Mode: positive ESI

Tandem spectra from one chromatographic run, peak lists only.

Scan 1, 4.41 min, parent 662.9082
mz | 199.1331 | 239.1653 | 321.2437 | 339.2530 | 586.3450 | 586.8487 | 636.3936 | 659.3651 | 661.3556 | 661.3991
RelativeIntensity | 999 | 719 | 568 | 675 | 648 | 493 | 506 | 653 | 834 | 866

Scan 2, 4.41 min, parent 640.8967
mz | 89.0586 | 133.0856 | 177.1123 | 199.1332 | 239.1647 | 321.2448 | 339.2538 | 544.3256 | 544.8163 | 552.3145
RelativeIntensity | 527 | 216 | 316 | 999 | 286 | 250 | 319 | 216 | 322 | 355

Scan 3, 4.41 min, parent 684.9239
mz | 89.0591 | 133.0827 | 177.1133 | 199.1259 | 239.1651 | 608.3593 | 625.8639 | 658.9041 | 677.9326 | 683.3624
RelativeIntensity | 999 | 477 | 451 | 560 | 954 | 509 | 515 | 464 | 515 | 865

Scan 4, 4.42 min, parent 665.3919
mz | 99.0817 | 199.1319 | 239.1597 | 339.2510 | 574.3279 | 662.3781 | 662.8932 | 663.3809 | 663.8785 | 665.3904
RelativeIntensity | 43 | 85 | 56 | 47 | 46 | 262 | 197 | 127 | 44 | 999

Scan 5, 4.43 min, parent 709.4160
mz | 199.1317 | 239.1636 | 581.3127 | 630.3594 | 680.3969 | 706.4020 | 706.9205 | 707.3710 | 707.4126 | 709.4156
RelativeIntensity | 94 | 71 | 56 | 52 | 54 | 175 | 143 | 57 | 103 | 999

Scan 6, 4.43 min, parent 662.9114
mz | 89.0606 | 133.0855 | 177.1106 | 199.1310 | 239.1662 | 321.2405 | 339.2531 | 566.3288 | 636.3865 | 661.3948
RelativeIntensity | 754 | 749 | 463 | 886 | 445 | 749 | 509 | 418 | 554 | 999

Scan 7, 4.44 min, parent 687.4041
mz | 199.1363 | 239.1608 | 321.2392 | 588.8446 | 658.3970 | 684.3946 | 684.8976 | 685.3510 | 685.3973 | 687.4018
RelativeIntensity | 64 | 58 | 70 | 49 | 53 | 178 | 201 | 73 | 88 | 999

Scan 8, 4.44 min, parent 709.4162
mz | 133.0867 | 199.1317 | 321.2410 | 630.3646 | 680.4165 | 706.4108 | 706.9146 | 707.4029 | 707.4363 | 709.4170
RelativeIntensity | 111 | 127 | 75 | 71 | 120 | 251 | 221 | 115 | 186 | 999

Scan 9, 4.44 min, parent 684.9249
mz | 133.0842 | 199.1347 | 239.1593 | 321.2390 | 339.2492 | 588.3369 | 608.3502 | 658.3877 | 658.9025 | 681.3422
RelativeIntensity | 999 | 887 | 567 | 959 | 480 | 567 | 496 | 583 | 688 | 567

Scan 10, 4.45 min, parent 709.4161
mz | 199.1363 | 239.1597 | 321.2427 | 680.4213 | 702.9207 | 706.4069 | 706.9152 | 707.4297 | 707.8859 | 709.4164
RelativeIntensity | 90 | 53 | 99 | 79 | 52 | 215 | 247 | 195 | 52 | 999

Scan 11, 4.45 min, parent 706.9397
mz | 199.1328 | 227.1321 | 239.1647 | 321.2403 | 525.2937 | 610.3569 | 619.3618 | 630.8745 | 704.4238 | 705.4037
RelativeIntensity | 593 | 420 | 847 | 709 | 622 | 999 | 644 | 673 | 565 | 731

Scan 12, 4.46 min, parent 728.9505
mz | 133.0869 | 169.1234 | 199.1337 | 215.1292 | 239.1640 | 403.2222 | 632.3679 | 666.8456 | 727.3613 | 728.9531
RelativeIntensity | 251 | 267 | 452 | 567 | 678 | 251 | 288 | 267 | 461 | 999

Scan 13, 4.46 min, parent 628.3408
mz | 89.0579 | 177.1142 | 189.1138 | 201.1108 | 215.1302 | 625.2695 | 625.3287 | 625.8538 | 626.3734 | 628.3379
RelativeIntensity | 163 | 183 | 97 | 236 | 157 | 94 | 186 | 97 | 109 | 999

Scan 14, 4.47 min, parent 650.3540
mz | 89.0608 | 133.0865 | 177.1139 | 201.1092 | 215.1272 | 447.2559 | 647.3417 | 647.8657 | 648.3656 | 650.3501
RelativeIntensity | 101 | 108 | 73 | 165 | 438 | 80 | 257 | 288 | 242 | 999

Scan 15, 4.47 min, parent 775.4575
mz | 89.0582 | 707.8996 | 771.9241 | 772.2686 | 772.4031 | 772.4569 | 772.9680 | 773.3978 | 773.4650 | 775.4592
RelativeIntensity | 140 | 121 | 156 | 123 | 179 | 151 | 249 | 133 | 438 | 999

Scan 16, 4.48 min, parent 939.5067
mz | 215.1260 | 259.1599 | 596.8137 | 935.5588 | 936.3843 | 936.4941 | 936.5538 | 937.4830 | 937.5482 | 939.5085
RelativeIntensity | 157 | 51 | 60 | 137 | 53 | 70 | 87 | 64 | 152 | 999

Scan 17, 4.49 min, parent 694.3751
mz | 147.1148 | 177.1126 | 201.1128 | 215.1248 | 245.1425 | 691.3212 | 691.3815 | 691.8841 | 692.3986 | 694.3794
RelativeIntensity | 131 | 323 | 244 | 325 | 190 | 210 | 240 | 364 | 170 | 999

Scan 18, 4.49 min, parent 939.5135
mz | 175.1043 | 215.1193 | 260.1596 | 730.6658 | 731.7365 | 935.5581 | 936.5477 | 936.6025 | 937.5411 | 939.5106
RelativeIntensity | 18 | 30 | 19 | 18 | 19 | 48 | 50 | 23 | 43 | 999

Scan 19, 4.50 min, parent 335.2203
mz | 133.0833 | 167.0796 | 174.0641 | 183.0675 | 208.1107 | 280.1635 | 289.2216 | 333.1671 | 333.2139 | 335.2164
RelativeIntensity | 114 | 77 | 67 | 73 | 80 | 110 | 86 | 141 | 63 | 999

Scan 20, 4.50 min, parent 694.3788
mz | 89.0608 | 189.1145 | 199.1305 | 201.1101 | 215.1249 | 303.1782 | 691.3539 | 691.8796 | 692.3938 | 694.3788
RelativeIntensity | 310 | 181 | 170 | 544 | 234 | 195 | 265 | 578 | 444 | 999

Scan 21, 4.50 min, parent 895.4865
mz | 215.1243 | 245.1443 | 425.2553 | 459.2605 | 707.3587 | 891.5422 | 892.4562 | 892.5134 | 893.4177 | 895.4869
RelativeIntensity | 42 | 40 | 44 | 45 | 36 | 47 | 63 | 43 | 38 | 999

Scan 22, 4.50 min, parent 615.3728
mz | 175.0957 | 187.1322 | 199.1302 | 215.1296 | 601.3492 | 612.3217 | 612.3456 | 613.3239 | 613.8320 | 615.3698
RelativeIntensity | 86 | 69 | 87 | 114 | 105 | 134 | 140 | 249 | 73 | 999

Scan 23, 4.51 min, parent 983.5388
mz | 215.1277 | 227.1277 | 751.3916 | 963.4894 | 979.5835 | 980.5958 | 981.4968 | 981.5298 | 981.5898 | 983.5352
RelativeIntensity | 58 | 30 | 29 | 33 | 130 | 39 | 33 | 49 | 47 | 999

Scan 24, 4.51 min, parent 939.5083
mz | 215.1352 | 751.4536 | 821.4436 | 935.4736 | 935.5470 | 936.4763 | 936.5551 | 937.5216 | 937.5723 | 939.5145
RelativeIntensity | 40 | 29 | 26 | 25 | 32 | 25 | 29 | 38 | 82 | 999

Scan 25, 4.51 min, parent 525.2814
mz | 89.0579 | 133.0852 | 163.1144 | 171.1358 | 177.1116 | 215.1297 | 522.2717 | 522.3453 | 523.3110 | 525.2780
RelativeIntensity | 186 | 203 | 227 | 171 | 245 | 601 | 380 | 209 | 380 | 999

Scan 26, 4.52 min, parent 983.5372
mz | 215.1288 | 216.1322 | 608.2872 | 963.5312 | 979.5094 | 979.5931 | 980.5673 | 981.5141 | 981.5986 | 983.5374
RelativeIntensity | 28 | 37 | 21 | 20 | 36 | 82 | 45 | 26 | 41 | 999

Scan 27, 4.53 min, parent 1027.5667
mz | 133.0891 | 215.1261 | 216.1324 | 389.2298 | 718.8842 | 1023.5555 | 1023.6264 | 1025.5553 | 1025.6250 | 1027.5668
RelativeIntensity | 33 | 114 | 28 | 29 | 28 | 40 | 57 | 70 | 40 | 999

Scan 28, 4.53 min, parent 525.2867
mz | 133.0864 | 169.1184 | 183.1141 | 215.1317 | 221.1411 | 512.3167 | 522.2698 | 522.7676 | 523.2632 | 523.2902
RelativeIntensity | 513 | 333 | 295 | 999 | 339 | 306 | 841 | 852 | 508 | 710

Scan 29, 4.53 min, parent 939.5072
mz | 215.1276 | 227.0603 | 602.3344 | 752.4120 | 935.5453 | 936.5007 | 936.5693 | 937.5350 | 937.9912 | 939.5101
RelativeIntensity | 88 | 46 | 73 | 50 | 77 | 64 | 55 | 95 | 51 | 999

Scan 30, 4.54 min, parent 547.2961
mz | 133.0876 | 171.1008 | 199.1340 | 215.1294 | 527.2933 | 527.7990 | 544.2856 | 544.7841 | 545.2913 | 547.2910
RelativeIntensity | 120 | 111 | 70 | 515 | 70 | 81 | 200 | 163 | 249 | 999

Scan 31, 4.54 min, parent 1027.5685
mz | 303.1819 | 436.2737 | 451.1437 | 1023.5085 | 1023.5609 | 1023.6315 | 1024.5651 | 1024.6267 | 1025.5830 | 1027.5673
RelativeIntensity | 35 | 30 | 26 | 29 | 40 | 38 | 30 | 32 | 44 | 999

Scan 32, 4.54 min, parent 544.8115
mz | 121.0752 | 125.0954 | 133.0902 | 199.1326 | 215.1304 | 216.1333 | 239.1532 | 245.0899 | 541.2990 | 543.3076
RelativeIntensity | 177 | 295 | 161 | 214 | 999 | 276 | 226 | 186 | 168 | 577

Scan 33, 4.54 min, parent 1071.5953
mz | 215.1286 | 216.1315 | 259.1497 | 391.2293 | 714.2445 | 1067.6390 | 1068.5621 | 1068.6455 | 1069.6188 | 1071.5881
RelativeIntensity | 44 | 42 | 27 | 32 | 29 | 51 | 35 | 68 | 44 | 999

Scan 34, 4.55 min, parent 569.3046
mz | 97.1033 | 133.0869 | 189.1102 | 215.1287 | 216.1299 | 566.2927 | 566.3699 | 566.8003 | 567.3118 | 569.3040
RelativeIntensity | 61 | 125 | 111 | 350 | 79 | 140 | 64 | 138 | 168 | 999

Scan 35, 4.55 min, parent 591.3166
mz | 125.0978 | 155.1089 | 189.1128 | 215.1282 | 571.3231 | 588.3085 | 588.8011 | 589.3297 | 589.3932 | 591.3180
RelativeIntensity | 95 | 76 | 92 | 269 | 118 | 92 | 85 | 248 | 63 | 999

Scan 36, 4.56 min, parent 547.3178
mz | 89.0600 | 133.0889 | 169.1266 | 177.1095 | 215.1266 | 216.1321 | 259.1568 | 544.2860 | 544.7859 | 545.2828
RelativeIntensity | 257 | 168 | 211 | 252 | 999 | 200 | 220 | 342 | 209 | 474

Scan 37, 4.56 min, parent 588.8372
mz | 89.0612 | 133.0852 | 215.1273 | 245.1442 | 571.3258 | 571.8130 | 585.3317 | 585.3624 | 586.3306 | 587.3283
RelativeIntensity | 197 | 206 | 999 | 180 | 274 | 166 | 184 | 195 | 166 | 556

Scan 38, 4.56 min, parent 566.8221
mz | 125.0949 | 133.0868 | 199.1344 | 215.1298 | 303.1789 | 549.3057 | 551.3265 | 563.3666 | 564.3560 | 565.3194
RelativeIntensity | 134 | 230 | 160 | 999 | 152 | 120 | 170 | 311 | 305 | 206

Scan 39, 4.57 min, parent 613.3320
mz | 89.0581 | 125.0941 | 133.0886 | 189.1087 | 215.1293 | 593.3331 | 610.3260 | 610.8251 | 611.3351 | 613.3308
RelativeIntensity | 75 | 58 | 55 | 89 | 306 | 78 | 147 | 85 | 180 | 999

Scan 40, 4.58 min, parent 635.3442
mz | 125.0957 | 133.0853 | 215.1285 | 216.1320 | 303.1802 | 632.3313 | 632.8513 | 633.3594 | 633.8342 | 635.3412
RelativeIntensity | 85 | 63 | 311 | 76 | 55 | 197 | 113 | 185 | 74 | 999

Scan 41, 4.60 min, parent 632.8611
mz | 89.0628 | 133.0869 | 171.1007 | 189.1158 | 215.1273 | 303.1789 | 613.3639 | 615.3557 | 631.3478 | 632.8596
RelativeIntensity | 120 | 303 | 105 | 104 | 999 | 208 | 154 | 114 | 283 | 440

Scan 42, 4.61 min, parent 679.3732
mz | 89.0607 | 133.0859 | 177.1072 | 215.1267 | 347.1959 | 659.3874 | 676.3655 | 676.8888 | 677.3836 | 679.3681
RelativeIntensity | 60 | 82 | 65 | 417 | 53 | 52 | 103 | 187 | 305 | 999

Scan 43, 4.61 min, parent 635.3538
mz | 89.0600 | 125.0955 | 133.0847 | 215.1275 | 216.1326 | 259.1582 | 632.3015 | 632.3419 | 632.8395 | 633.3596
RelativeIntensity | 151 | 119 | 159 | 999 | 174 | 219 | 135 | 335 | 155 | 310

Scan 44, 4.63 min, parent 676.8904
mz | 89.0610 | 133.0865 | 215.1276 | 216.1329 | 303.1820 | 673.3995 | 674.3351 | 674.3649 | 675.3843 | 676.8887
RelativeIntensity | 141 | 167 | 999 | 167 | 294 | 269 | 141 | 136 | 431 | 506

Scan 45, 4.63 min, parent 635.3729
mz | 89.0599 | 133.0850 | 171.1042 | 199.1340 | 215.1277 | 337.2403 | 632.3372 | 632.8584 | 633.3574 | 633.8661
RelativeIntensity | 400 | 250 | 273 | 285 | 884 | 250 | 256 | 397 | 999 | 273

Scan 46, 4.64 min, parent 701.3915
mz | 133.0813 | 177.1111 | 189.1147 | 215.1286 | 216.1339 | 698.3677 | 698.8921 | 699.3987 | 699.8867 | 701.3820
RelativeIntensity | 75 | 68 | 59 | 422 | 56 | 160 | 230 | 368 | 88 | 999

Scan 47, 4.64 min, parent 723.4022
mz | 133.0832 | 184.0728 | 189.1144 | 215.1272 | 216.1285 | 348.2083 | 720.4299 | 720.9117 | 721.4215 | 723.3973
RelativeIntensity | 135 | 105 | 95 | 645 | 121 | 95 | 259 | 466 | 442 | 999

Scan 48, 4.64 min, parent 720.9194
mz | 89.0618 | 133.0869 | 215.1277 | 259.1501 | 702.7885 | 717.3754 | 718.4407 | 719.3569 | 719.4116 | 720.9100
RelativeIntensity | 205 | 338 | 999 | 159 | 203 | 162 | 166 | 234 | 444 | 536

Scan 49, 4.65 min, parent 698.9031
mz | 133.0836 | 145.0978 | 197.1143 | 199.1321 | 215.1284 | 303.1766 | 695.8820 | 696.3766 | 696.4262 | 697.3383
RelativeIntensity | 210 | 145 | 308 | 153 | 999 | 234 | 148 | 200 | 185 | 269

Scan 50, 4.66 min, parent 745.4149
mz | 171.1385 | 181.1256 | 215.1285 | 254.1176 | 259.1570 | 742.4055 | 742.9199 | 743.4062 | 743.9105 | 745.4075
RelativeIntensity | 159 | 117 | 999 | 121 | 144 | 233 | 509 | 248 | 168 | 755

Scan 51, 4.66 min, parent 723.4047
mz | 184.0773 | 215.1274 | 216.1277 | 259.1505 | 347.2056 | 706.4161 | 720.4055 | 720.9222 | 721.4199 | 723.3993
RelativeIntensity | 295 | 943 | 180 | 200 | 133 | 127 | 206 | 304 | 531 | 999

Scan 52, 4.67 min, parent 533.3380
mz | 125.0957 | 184.0722 | 215.1240 | 359.2451 | 373.2237 | 387.2359 | 515.3194 | 518.3235 | 531.2924 | 531.3363
RelativeIntensity | 500 | 763 | 459 | 350 | 999 | 304 | 517 | 804 | 808 | 536

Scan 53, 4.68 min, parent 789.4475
mz | 177.1140 | 215.1234 | 295.1597 | 375.2166 | 379.2111 | 769.4501 | 786.4286 | 786.9561 | 787.4069 | 787.4462
RelativeIntensity | 290 | 456 | 419 | 271 | 315 | 315 | 925 | 629 | 604 | 999

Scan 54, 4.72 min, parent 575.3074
mz | 189.1158 | 199.0962 | 213.1155 | 227.1274 | 383.2079 | 387.1986 | 401.2217 | 573.3019 | 573.3185 | 575.3141
RelativeIntensity | 253 | 247 | 479 | 999 | 277 | 372 | 583 | 589 | 500 | 752

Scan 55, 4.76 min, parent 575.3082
mz | 215.1306 | 227.1252 | 387.2018 | 415.2208 | 539.2792 | 557.2933 | 572.3303 | 573.3088 | 573.3440 | 575.3162
RelativeIntensity | 561 | 279 | 333 | 260 | 333 | 349 | 999 | 488 | 850 | 790

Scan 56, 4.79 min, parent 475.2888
mz | 201.1136 | 215.1306 | 217.1227 | 225.0946 | 251.0873 | 287.1589 | 473.1483 | 473.2434 | 473.2847 | 475.2870
RelativeIntensity | 42 | 39 | 46 | 35 | 36 | 36 | 40 | 55 | 81 | 999

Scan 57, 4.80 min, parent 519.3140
mz | 89.0615 | 145.0946 | 166.1289 | 171.1406 | 199.1352 | 261.0465 | 359.2415 | 516.3038 | 517.2852 | 519.3166
RelativeIntensity | 63 | 44 | 40 | 65 | 40 | 41 | 56 | 48 | 244 | 999

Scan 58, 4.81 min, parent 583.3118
mz | 131.0679 | 171.1375 | 189.1085 | 199.1341 | 215.1230 | 395.2004 | 409.2252 | 580.3123 | 581.3246 | 583.3116
RelativeIntensity | 36 | 203 | 37 | 39 | 47 | 64 | 35 | 64 | 96 | 999

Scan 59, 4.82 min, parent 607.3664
mz | 167.1270 | 171.1370 | 175.1108 | 215.1273 | 604.3271 | 604.3793 | 604.8217 | 605.3382 | 605.8441 | 607.3693
RelativeIntensity | 51 | 83 | 55 | 90 | 107 | 64 | 52 | 393 | 131 | 999

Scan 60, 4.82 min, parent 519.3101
mz | 105.0706 | 125.0938 | 163.1128 | 199.1401 | 296.1966 | 323.2570 | 499.3433 | 503.3011 | 517.3082 | 519.3112
RelativeIntensity | 56 | 61 | 70 | 50 | 48 | 167 | 64 | 77 | 340 | 999

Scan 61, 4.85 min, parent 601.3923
mz | 171.1393 | 199.1308 | 227.1304 | 415.2281 | 585.3790 | 598.3408 | 598.8429 | 599.3437 | 599.4493 | 601.3928
RelativeIntensity | 178 | 204 | 159 | 180 | 192 | 260 | 180 | 270 | 202 | 999

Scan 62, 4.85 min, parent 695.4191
mz | 133.0858 | 177.1109 | 199.1338 | 691.8830 | 692.3766 | 692.4138 | 692.8984 | 693.3949 | 693.8860 | 695.4185
RelativeIntensity | 106 | 87 | 201 | 85 | 233 | 203 | 144 | 204 | 254 | 999

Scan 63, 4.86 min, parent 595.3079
mz | 83.0842 | 89.0591 | 133.0889 | 215.1274 | 267.1594 | 323.2604 | 559.3616 | 592.3486 | 593.3228 | 595.3116
RelativeIntensity | 85 | 111 | 117 | 144 | 117 | 210 | 114 | 136 | 270 | 999

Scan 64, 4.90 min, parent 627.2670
mz | 199.1360 | 215.1269 | 227.1282 | 245.0690 | 439.1676 | 624.0336 | 624.3024 | 625.3105 | 625.3548 | 627.2695
RelativeIntensity | 158 | 204 | 180 | 211 | 173 | 999 | 180 | 175 | 211 | 446

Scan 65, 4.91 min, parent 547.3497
mz | 125.0939 | 171.0985 | 227.1243 | 245.1351 | 261.2222 | 387.2412 | 388.2454 | 511.3315 | 529.3309 | 545.3274
RelativeIntensity | 388 | 314 | 365 | 532 | 333 | 999 | 310 | 476 | 934 | 708

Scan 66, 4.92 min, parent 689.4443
mz | 209.0787 | 215.1384 | 323.2523 | 512.2657 | 673.8931 | 686.3858 | 686.9225 | 687.3962 | 687.8897 | 689.4476
RelativeIntensity | 87 | 95 | 156 | 89 | 84 | 95 | 127 | 210 | 105 | 999

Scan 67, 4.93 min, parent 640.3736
mz | 133.0856 | 215.1271 | 323.2539 | 621.3753 | 637.3199 | 637.3678 | 637.8618 | 638.3580 | 638.4098 | 640.3755
RelativeIntensity | 187 | 306 | 202 | 161 | 161 | 355 | 176 | 332 | 176 | 999

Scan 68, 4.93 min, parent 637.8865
mz | 127.0747 | 133.0901 | 139.1109 | 213.1496 | 215.1305 | 634.3759 | 634.8721 | 635.3253 | 635.3823 | 636.3731
RelativeIntensity | 308 | 670 | 262 | 270 | 346 | 470 | 733 | 462 | 999 | 861

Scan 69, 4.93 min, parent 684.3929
mz | 133.0838 | 215.1307 | 323.2588 | 649.4530 | 667.4252 | 681.3488 | 682.3324 | 682.4027 | 682.4371 | 684.4007
RelativeIntensity | 170 | 187 | 138 | 164 | 124 | 338 | 149 | 129 | 141 | 999

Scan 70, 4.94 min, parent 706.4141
mz | 189.1131 | 215.1248 | 391.2214 | 607.3466 | 668.3866 | 686.3998 | 703.4207 | 704.4231 | 704.8857 | 706.4119
RelativeIntensity | 61 | 102 | 62 | 66 | 67 | 78 | 195 | 230 | 68 | 999

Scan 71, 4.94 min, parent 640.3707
mz | 97.1044 | 175.1103 | 199.1326 | 215.1263 | 323.2581 | 558.3008 | 637.3481 | 637.3886 | 638.3486 | 640.3723
RelativeIntensity | 108 | 123 | 257 | 299 | 191 | 136 | 140 | 157 | 293 | 999

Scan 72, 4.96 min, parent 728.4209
mz | 177.1085 | 215.1268 | 221.1412 | 323.2590 | 699.4241 | 725.4300 | 725.9128 | 725.9452 | 726.3926 | 728.4277
RelativeIntensity | 70 | 160 | 123 | 82 | 75 | 76 | 105 | 107 | 212 | 999

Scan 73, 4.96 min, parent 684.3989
mz | 89.0601 | 199.1333 | 215.1288 | 343.1709 | 347.1897 | 681.3506 | 681.3861 | 682.3535 | 682.3834 | 684.3961
RelativeIntensity | 136 | 126 | 190 | 106 | 86 | 150 | 106 | 102 | 164 | 999

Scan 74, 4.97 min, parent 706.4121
mz | 215.1314 | 239.1600 | 321.2403 | 669.3617 | 677.9135 | 703.4170 | 703.8895 | 704.3932 | 704.9100 | 706.4099
RelativeIntensity | 208 | 147 | 115 | 109 | 121 | 211 | 119 | 243 | 128 | 999

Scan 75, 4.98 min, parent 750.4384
mz | 199.1289 | 437.1962 | 438.1998 | 747.4238 | 747.4600 | 747.9449 | 748.4209 | 748.4588 | 748.9037 | 750.4372
RelativeIntensity | 184 | 586 | 249 | 180 | 211 | 166 | 184 | 229 | 164 | 999

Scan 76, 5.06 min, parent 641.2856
mz | 215.1244 | 227.1264 | 245.0711 | 263.0854 | 453.1797 | 471.1919 | 624.3444 | 638.4147 | 639.3448 | 641.2946
RelativeIntensity | 213 | 366 | 166 | 205 | 383 | 185 | 166 | 313 | 475 | 999

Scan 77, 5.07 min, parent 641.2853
mz | 89.0603 | 227.0607 | 227.1296 | 245.0730 | 263.0787 | 453.1808 | 471.1940 | 639.3361 | 639.3617 | 641.2814
RelativeIntensity | 129 | 281 | 249 | 245 | 286 | 353 | 150 | 147 | 143 | 999

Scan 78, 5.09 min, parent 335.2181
mz | 81.0710 | 161.0644 | 187.1618 | 235.0935 | 262.0971 | 277.1707 | 295.1479 | 304.1460 | 333.2037 | 335.2215
RelativeIntensity | 64 | 44 | 46 | 48 | 47 | 43 | 54 | 46 | 46 | 999

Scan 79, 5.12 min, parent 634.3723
mz | 89.0618 | 181.1167 | 199.1367 | 321.2512 | 631.3516 | 631.3925 | 631.8662 | 632.2982 | 632.3453 | 634.3721
RelativeIntensity | 152 | 146 | 171 | 144 | 292 | 234 | 215 | 150 | 309 | 999

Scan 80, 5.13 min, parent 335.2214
mz | 149.0975 | 175.1184 | 185.0273 | 206.1001 | 235.0189 | 241.1249 | 291.8198 | 318.7636 | 333.2007 | 335.2190
RelativeIntensity | 35 | 24 | 33 | 33 | 25 | 43 | 25 | 25 | 77 | 999

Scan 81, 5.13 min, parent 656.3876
mz | 89.0605 | 125.0949 | 133.0854 | 189.1095 | 199.1363 | 653.3666 | 653.8838 | 654.3708 | 654.8720 | 656.3834
RelativeIntensity | 173 | 197 | 370 | 215 | 246 | 543 | 283 | 391 | 307 | 999

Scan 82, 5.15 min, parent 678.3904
mz | 89.0578 | 133.0855 | 177.1117 | 215.1282 | 239.1634 | 674.8450 | 675.3835 | 675.8929 | 676.3627 | 678.3953
RelativeIntensity | 315 | 328 | 419 | 321 | 233 | 230 | 684 | 271 | 788 | 999

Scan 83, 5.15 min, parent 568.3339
mz | 123.1140 | 199.1352 | 239.1629 | 342.1646 | 496.2711 | 512.3137 | 565.3268 | 566.3350 | 566.3751 | 568.3300
RelativeIntensity | 144 | 157 | 162 | 139 | 157 | 147 | 286 | 221 | 157 | 999

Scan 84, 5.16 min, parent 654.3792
mz | 125.0954 | 199.1318 | 215.1245 | 227.1272 | 321.2498 | 335.2168 | 637.9053 | 651.3291 | 651.3751 | 652.3549
RelativeIntensity | 281 | 397 | 473 | 312 | 324 | 251 | 290 | 723 | 461 | 999

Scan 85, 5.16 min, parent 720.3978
mz | 184.0750 | 199.1340 | 215.1332 | 233.0754 | 277.2243 | 717.3805 | 717.4385 | 717.9053 | 718.4104 | 720.3890
RelativeIntensity | 696 | 345 | 850 | 428 | 398 | 838 | 820 | 927 | 999 | 743

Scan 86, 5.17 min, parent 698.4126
mz | 199.1311 | 215.1266 | 216.1282 | 239.1620 | 695.3846 | 695.4196 | 695.8824 | 696.3273 | 696.3759 | 696.8907
RelativeIntensity | 627 | 815 | 372 | 463 | 975 | 796 | 608 | 439 | 999 | 806

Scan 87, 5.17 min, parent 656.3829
mz | 89.0587 | 215.1304 | 239.1494 | 653.3639 | 653.4225 | 653.8624 | 653.9092 | 654.3800 | 654.8807 | 656.3764
RelativeIntensity | 199 | 366 | 191 | 555 | 253 | 250 | 248 | 509 | 267 | 999

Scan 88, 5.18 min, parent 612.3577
mz | 133.0843 | 215.1313 | 216.1289 | 327.1977 | 385.2017 | 438.2346 | 609.2884 | 609.3419 | 610.3550 | 612.3586
RelativeIntensity | 87 | 136 | 80 | 98 | 117 | 87 | 104 | 153 | 368 | 999

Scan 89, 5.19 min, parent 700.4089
mz | 133.0883 | 215.1263 | 227.1289 | 303.1733 | 697.4046 | 697.9164 | 698.3788 | 698.4053 | 698.8954 | 700.4120
RelativeIntensity | 230 | 533 | 199 | 190 | 485 | 190 | 835 | 772 | 444 | 999

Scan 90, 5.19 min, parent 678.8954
mz | 184.0718 | 215.1288 | 239.1650 | 643.3842 | 675.4395 | 675.8660 | 676.3886 | 676.8817 | 677.3296 | 678.8939
RelativeIntensity | 282 | 318 | 267 | 245 | 263 | 278 | 999 | 816 | 359 | 988

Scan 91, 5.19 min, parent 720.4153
mz | 133.0909 | 215.1275 | 409.2923 | 716.9390 | 717.4238 | 717.8865 | 718.3573 | 718.4128 | 718.9116 | 720.4152
RelativeIntensity | 250 | 650 | 201 | 270 | 471 | 346 | 221 | 874 | 307 | 999

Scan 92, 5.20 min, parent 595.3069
mz | 139.1107 | 189.1114 | 337.2395 | 373.2337 | 437.2013 | 592.3371 | 592.8675 | 593.3221 | 593.3652 | 595.3131
RelativeIntensity | 86 | 85 | 81 | 78 | 106 | 155 | 97 | 234 | 115 | 999

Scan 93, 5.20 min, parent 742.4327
mz | 109.1022 | 215.1276 | 481.2652 | 555.2699 | 738.9261 | 739.3925 | 739.4332 | 739.4685 | 740.3980 | 740.9286
RelativeIntensity | 389 | 590 | 357 | 428 | 396 | 486 | 506 | 629 | 999 | 837

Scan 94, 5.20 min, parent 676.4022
mz | 89.0619 | 133.0863 | 215.1268 | 335.2237 | 673.3721 | 673.4172 | 673.8621 | 674.3579 | 674.4124 | 676.4006
RelativeIntensity | 464 | 474 | 999 | 464 | 826 | 398 | 550 | 484 | 484 | 918

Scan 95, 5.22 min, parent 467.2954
mz | 123.0415 | 145.0134 | 151.0407 | 321.1852 | 331.2449 | 353.1889 | 367.2064 | 465.2483 | 465.2861 | 467.2987
RelativeIntensity | 134 | 109 | 112 | 100 | 109 | 142 | 106 | 204 | 377 | 999

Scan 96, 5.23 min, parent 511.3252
mz | 189.0877 | 199.0948 | 283.1754 | 289.1333 | 323.6507 | 463.9786 | 494.2920 | 508.3062 | 509.2749 | 511.3241
RelativeIntensity | 44 | 56 | 42 | 48 | 35 | 35 | 39 | 47 | 117 | 999

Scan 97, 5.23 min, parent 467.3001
mz | 151.0797 | 162.0624 | 248.1721 | 257.1090 | 291.1997 | 325.2721 | 382.2235 | 433.3517 | 465.2719 | 467.2959
RelativeIntensity | 52 | 48 | 46 | 52 | 48 | 52 | 50 | 46 | 108 | 999

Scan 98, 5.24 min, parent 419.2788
mz | 95.0579 | 97.1006 | 133.0778 | 135.0753 | 183.0826 | 251.1712 | 263.0795 | 333.1516 | 417.2594 | 419.2753
RelativeIntensity | 71 | 69 | 60 | 58 | 63 | 84 | 73 | 61 | 86 | 999

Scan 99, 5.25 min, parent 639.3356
mz | 89.0605 | 137.0625 | 147.0748 | 201.1102 | 383.2541 | 636.3851 | 636.8796 | 637.3503 | 637.3857 | 639.3431
RelativeIntensity | 135 | 245 | 137 | 140 | 157 | 524 | 442 | 342 | 257 | 999

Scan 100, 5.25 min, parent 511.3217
mz | 179.1046 | 181.0432 | 199.1390 | 221.1372 | 226.0328 | 475.3047 | 495.3299 | 508.4022 | 509.3095 | 511.3261
RelativeIntensity | 69 | 78 | 79 | 55 | 52 | 65 | 69 | 64 | 250 | 999
